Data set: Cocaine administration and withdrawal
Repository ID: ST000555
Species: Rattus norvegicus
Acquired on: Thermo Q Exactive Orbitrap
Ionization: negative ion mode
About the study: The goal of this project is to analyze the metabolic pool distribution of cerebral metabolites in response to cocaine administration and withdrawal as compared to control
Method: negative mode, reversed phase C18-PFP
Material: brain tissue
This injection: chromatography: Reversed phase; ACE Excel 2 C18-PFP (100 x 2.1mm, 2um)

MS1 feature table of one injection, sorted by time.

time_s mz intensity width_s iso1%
36 660.3 1.1e4 3 -
36 631.7 9.0e3 2 -
36 832.6 8.2e3 2 -
36 632.7 7.2e3 2 -
36 628.9 6.5e3 2 -
37 672.6 4.0e4 2 -
37 629.6 4.0e4 1 -
37 230.0 2.1e4 2 -
37 770.5 2.1e4 2 -
37 507.8 1.8e4 3 -
37 260.1 1.8e4 3 -
37 574.7 1.8e4 1 -
37 605.7 1.5e4 2 -
37 583.0 1.0e4 3 -
37 680.0 8.1e3 2 52
37 285.8 7.7e3 2 -
37 916.8 5.8e3 2 -
37 157.0 4.0e4 2 -
37 336.0 3.6e4 2 -
37 318.0 2.2e4 2 -
37 421.1 2.1e4 3 -
37 669.0 2.0e4 2 -
37 616.9 1.8e4 2 -
37 571.8 1.4e4 2 -
37 446.9 1.2e4 2 -
37 659.0 8.8e3 2 -
37 382.1 8.6e3 2 -
37 426.9 4.1e4 2 -
37 241.1 3.8e4 2 -
37 592.0 2.8e4 4 -
37 160.1 2.5e4 2 -
37 159.1 2.2e4 2 -
37 564.9 2.1e4 4 -
37 281.1 2.1e4 2 -
37 613.8 1.7e4 3 -
37 656.6 1.6e4 2 -
37 515.9 1.5e4 3 -
37 524.8 1.5e4 2 -
37 228.1 1.2e4 2 -
37 711.4 1.1e4 2 -
37 548.0 9.6e3 3 -
38 302.1 2.2e4 7 -
38 207.1 2.2e4 5 -
38 220.1 2.0e4 1 -
38 323.1 2.0e4 2 -
38 154.0 1.4e4 2 -
38 449.0 5.8e3 2 -
38 315.0 3.7e4 2 -
38 364.0 2.9e4 5 -
38 309.1 2.8e4 1 -
38 204.1 2.6e4 2 -
38 253.1 2.4e4 1 -
38 413.1 1.8e4 1 -
38 475.3 1.3e4 2 -
39 217.0 3.2e4 3 -
39 266.1 2.0e4 2 -
39 249.0 1.7e4 2 -
39 182.0 1.4e4 2 -
39 221.0 1.4e4 2 -
39 131.0 4.0e4 5 -
39 606.1 3.8e4 2 -
39 251.0 3.5e4 4 -
39 183.0 3.5e4 4 -
39 413.8 3.0e4 3 -
39 272.9 2.9e4 3 -
39 230.0 2.8e4 3 -
39 789.9 2.7e4 4 73
39 837.1 2.4e4 4 55
39 824.9 2.1e4 4 -
39 696.9 2.1e4 1 -
39 689.9 1.9e4 4 -
39 433.0 1.9e4 4 -
39 517.8 1.9e4 5 -
39 752.8 1.8e4 4 -
39 679.0 1.7e4 2 -
39 567.8 1.6e4 7 -
39 473.2 1.6e4 2 -
39 651.0 1.6e4 4 -
39 603.9 1.5e4 3 -
39 539.9 1.5e4 2 -
39 593.0 1.4e4 4 -
39 466.9 4.1e4 3 -
39 352.0 4.0e4 4 -
39 382.6 4.0e4 2 -
39 628.1 3.9e4 3 -
39 189.0 3.7e4 2 -
39 663.6 3.6e4 3 42
39 272.0 3.6e4 2 -
39 201.0 3.3e4 4 -
39 391.9 3.1e4 4 -
39 323.9 3.0e4 4 -
39 429.0 3.0e4 3 -
39 295.9 3.0e4 2 -
39 604.7 3.0e4 3 -
39 377.1 3.0e4 5 -
39 806.6 2.9e4 1 -
39 816.1 2.9e4 2 69
39 557.9 2.9e4 3 -
39 801.7 2.9e4 3 54
39 504.9 2.8e4 2 -
39 595.9 2.8e4 3 61
39 848.8 2.8e4 2 -
39 508.2 2.8e4 3 -
39 674.3 2.8e4 3 -
39 482.8 2.8e4 2 -
39 582.8 2.8e4 3 -
39 523.9 2.7e4 3 -
39 513.7 2.7e4 2 -
39 302.9 2.7e4 2 -
39 362.9 2.7e4 4 -
39 860.8 2.6e4 4 -
39 529.0 2.6e4 4 -
39 904.1 2.4e4 2 -
39 211.0 2.4e4 3 -
39 661.8 2.3e4 3 -
39 198.1 2.3e4 2 -
39 172.1 2.3e4 3 -
39 653.0 2.2e4 3 -
39 727.8 2.2e4 4 -
39 915.3 2.1e4 2 -
39 703.9 2.1e4 4 -
39 535.7 2.1e4 3 -
39 933.9 2.0e4 2 -
39 488.1 2.0e4 3 -
39 768.9 2.0e4 4 -
39 750.8 2.0e4 2 -
39 723.0 2.0e4 3 -
39 561.8 2.0e4 4 -
39 959.0 2.0e4 3 -
39 890.0 2.0e4 3 -
39 497.8 1.9e4 4 -
39 833.5 1.9e4 4 -
39 637.9 1.8e4 4 -
39 450.0 1.8e4 3 -
39 917.5 1.8e4 2 -
39 622.9 1.8e4 5 -
39 496.8 1.7e4 4 -
39 759.1 1.7e4 4 -
39 636.9 1.6e4 7 -
39 531.4 1.6e4 2 -
39 945.3 1.5e4 4 -
39 894.2 1.5e4 4 -
39 554.7 1.4e4 4 -
39 882.0 1.4e4 4 -
39 659.8 1.4e4 4 -
39 294.0 1.4e4 4 -
39 491.0 1.3e4 2 -
40 284.1 3.9e4 4 -
40 188.0 3.9e4 3 -
40 715.9 3.9e4 2 55
40 314.0 3.8e4 4 -
40 564.0 3.7e4 4 -
40 404.9 3.6e4 4 -
40 510.7 3.3e4 2 -
40 548.9 3.3e4 2 54
40 319.9 3.2e4 3 -
40 288.0 3.1e4 2 -
40 457.9 3.0e4 2 -
40 692.8 2.9e4 2 -
40 501.6 2.9e4 2 -
40 384.9 2.8e4 2 -
40 849.8 2.8e4 2 -
40 439.9 2.8e4 4 -
40 472.8 2.8e4 3 -
40 598.0 2.7e4 3 -
40 754.7 2.7e4 3 -
40 924.9 2.5e4 4 -
40 371.1 2.5e4 4 -
40 490.0 2.5e4 4 -
40 897.3 2.4e4 3 -
40 529.7 2.4e4 3 -
40 464.8 2.4e4 3 -
40 676.7 2.4e4 3 -
40 735.9 2.4e4 3 -
40 978.7 2.4e4 2 -
40 560.7 2.3e4 4 -
40 826.0 2.3e4 4 -
40 450.8 2.3e4 4 -
40 670.1 2.3e4 4 -
40 461.7 2.3e4 3 -
40 835.0 2.3e4 2 -
40 804.8 2.3e4 4 -
40 732.6 2.2e4 2 -
40 685.7 2.1e4 3 -
40 297.1 2.1e4 2 -
40 588.9 2.1e4 2 -
40 868.7 2.1e4 4 -
40 205.1 2.1e4 3 -
40 619.8 2.1e4 4 -
40 417.9 2.1e4 5 -
40 486.9 2.1e4 3 -
40 525.8 2.0e4 4 -
40 903.1 2.0e4 3 -
40 532.9 2.0e4 4 -
40 934.9 2.0e4 3 -
40 495.9 2.0e4 4 -
40 313.0 1.9e4 5 -
40 774.0 1.9e4 4 -
40 955.9 1.8e4 4 -
40 445.9 1.8e4 4 -
